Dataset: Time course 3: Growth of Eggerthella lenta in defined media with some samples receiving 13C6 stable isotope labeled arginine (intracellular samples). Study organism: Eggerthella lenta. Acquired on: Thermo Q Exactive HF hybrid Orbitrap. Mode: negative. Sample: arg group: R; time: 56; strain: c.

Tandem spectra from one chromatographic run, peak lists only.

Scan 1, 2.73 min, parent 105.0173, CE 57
53.9729   87
59.9965   999
64.6749   99
75.7968   84
77.5187   76
88.6990   79

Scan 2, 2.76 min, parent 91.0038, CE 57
64.6610   951
83.9726   999

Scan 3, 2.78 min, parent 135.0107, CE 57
109.9421   999
117.0697   405
126.8972   403

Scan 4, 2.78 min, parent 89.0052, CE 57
51.9961   839
60.0593   932
78.2429   999

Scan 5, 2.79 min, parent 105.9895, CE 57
50.5283   38
59.9964   999
62.4276   34
81.8141   39
105.9893   97

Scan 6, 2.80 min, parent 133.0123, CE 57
55.5452   815
60.7609   803
80.9651   999

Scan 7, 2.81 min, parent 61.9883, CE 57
61.9883   999

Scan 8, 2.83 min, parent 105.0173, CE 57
56.9738   70
59.9964   999
72.8516   77
83.4477   67
93.5662   72
93.6093   64
96.2620   62

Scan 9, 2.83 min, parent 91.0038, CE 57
54.3870   876
56.8411   999

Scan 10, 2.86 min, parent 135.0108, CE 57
99.9261   524
109.9422   999

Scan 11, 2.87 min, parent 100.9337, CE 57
99.9259   999
100.9054   25
100.9259   55
100.9461   106
100.9610   123

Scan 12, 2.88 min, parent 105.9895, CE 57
55.8129   36
59.9964   999
87.6457   38
100.0950   31
105.9896   146

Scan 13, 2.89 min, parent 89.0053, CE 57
66.6203   999
79.0787   862

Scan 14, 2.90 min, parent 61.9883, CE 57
61.9883   999

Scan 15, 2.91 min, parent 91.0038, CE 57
55.9073   999
65.6846   968
65.9297   751
69.7181   950

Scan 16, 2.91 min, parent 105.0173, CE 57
52.9598   64
59.9964   999
66.6729   68
81.4205   67
81.4541   82
85.9409   64
93.5692   101

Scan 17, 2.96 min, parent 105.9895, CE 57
50.1145   31
56.3999   27
59.2175   27
59.9964   999
68.7414   32
83.8640   31
88.8331   30
103.5732   35
105.9895   114

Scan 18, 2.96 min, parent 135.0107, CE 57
109.9423   999
124.9715   394

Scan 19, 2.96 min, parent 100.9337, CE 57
56.0126   999

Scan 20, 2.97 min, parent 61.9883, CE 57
61.9883   999

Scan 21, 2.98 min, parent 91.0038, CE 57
65.4753   999

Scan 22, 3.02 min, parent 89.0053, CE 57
60.9951   999
80.6978   838

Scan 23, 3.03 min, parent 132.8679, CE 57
130.0018   18
132.8679   999

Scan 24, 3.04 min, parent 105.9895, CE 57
50.5359   29
57.1701   28
59.9964   999
79.2492   34
105.9893   154

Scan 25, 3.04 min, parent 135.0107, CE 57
109.9420   999
116.8511   447

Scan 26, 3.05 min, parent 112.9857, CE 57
68.9958   999
112.9858   31

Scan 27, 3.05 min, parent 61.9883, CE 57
61.9883   999

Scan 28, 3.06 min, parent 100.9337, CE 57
84.9506   999

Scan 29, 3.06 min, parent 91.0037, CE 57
52.6853   866
54.9038   999
63.2013   937

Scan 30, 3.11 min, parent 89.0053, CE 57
53.8529   943
74.9384   999

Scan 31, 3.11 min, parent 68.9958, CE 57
53.6524   24
65.8688   28
68.9958   999

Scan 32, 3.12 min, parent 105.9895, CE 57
54.5987   32
59.9964   999
94.0692   33
105.9891   95

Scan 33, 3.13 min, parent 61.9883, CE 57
61.9883   999

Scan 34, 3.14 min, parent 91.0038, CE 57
60.7392   813
60.7532   921
67.4197   858
76.7561   953
79.0215   999

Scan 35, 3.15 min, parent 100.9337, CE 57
91.0929   999

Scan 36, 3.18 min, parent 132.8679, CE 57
78.1112   18
87.7158   18
105.1555   17
105.9112   16
128.7655   16
132.8679   999

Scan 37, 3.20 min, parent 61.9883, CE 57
61.9883   999

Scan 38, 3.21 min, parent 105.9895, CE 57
59.9964   999
63.1226   29
74.6648   26
82.5443   26
105.9895   106

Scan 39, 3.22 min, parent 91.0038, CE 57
51.9149   980
56.7527   999
57.2619   991
78.4892   828

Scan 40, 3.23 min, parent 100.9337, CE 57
99.9259   999
100.9047   24
100.9262   60
100.9463   107
100.9609   99

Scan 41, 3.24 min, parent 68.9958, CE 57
51.9362   24
65.6991   27
68.9958   999

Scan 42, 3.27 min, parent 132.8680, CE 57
52.9420   21
64.8009   20
70.2630   19
93.5714   23
97.6739   21
99.7036   22
110.6664   22
112.4763   25
132.8680   999

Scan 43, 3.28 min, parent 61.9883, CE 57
61.9883   999

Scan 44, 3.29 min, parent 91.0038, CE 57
54.3710   958
56.3349   999

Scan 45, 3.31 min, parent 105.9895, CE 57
55.9383   23
59.9964   999
69.9980   25
105.9892   128

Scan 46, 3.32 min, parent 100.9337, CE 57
69.9609   957
98.1026   999

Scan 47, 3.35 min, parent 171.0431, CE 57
61.9884   214
99.9261   54
124.8912   999
126.8807   293
127.0767   47
134.8662   50
136.8626   50
143.1226   50

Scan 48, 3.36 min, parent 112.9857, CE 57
68.9958   999
112.9854   31

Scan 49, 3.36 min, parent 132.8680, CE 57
132.8444   22
132.8680   999
132.8977   21
133.0669   22

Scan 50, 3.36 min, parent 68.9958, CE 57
51.9052   24
68.9958   999

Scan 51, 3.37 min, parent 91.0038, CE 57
52.3013   876
56.9342   857
62.4866   999
67.2347   848
75.7886   925
76.0334   896

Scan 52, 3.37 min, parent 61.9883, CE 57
61.9883   999

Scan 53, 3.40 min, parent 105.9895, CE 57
59.9964   999
66.9073   23
76.1091   24
105.9894   115

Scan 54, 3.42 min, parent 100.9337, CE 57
74.9148   691
84.9515   999

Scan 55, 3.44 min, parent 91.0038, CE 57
57.3622   857
58.1954   801
59.1225   926
61.7312   851
76.6140   950
82.4737   999
82.9759   823

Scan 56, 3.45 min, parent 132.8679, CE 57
50.9664   21
51.1078   17
75.7133   21
79.9388   20
102.3017   20
132.8679   999

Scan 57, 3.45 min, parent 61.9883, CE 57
61.9883   999

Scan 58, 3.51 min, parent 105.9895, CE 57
59.9964   999
84.5949   30
90.1755   25
90.6101   26
100.9483   28
104.3602   25
105.9895   149

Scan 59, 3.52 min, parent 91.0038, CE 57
58.6795   979
82.6233   999

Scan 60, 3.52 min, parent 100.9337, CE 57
52.9635   999
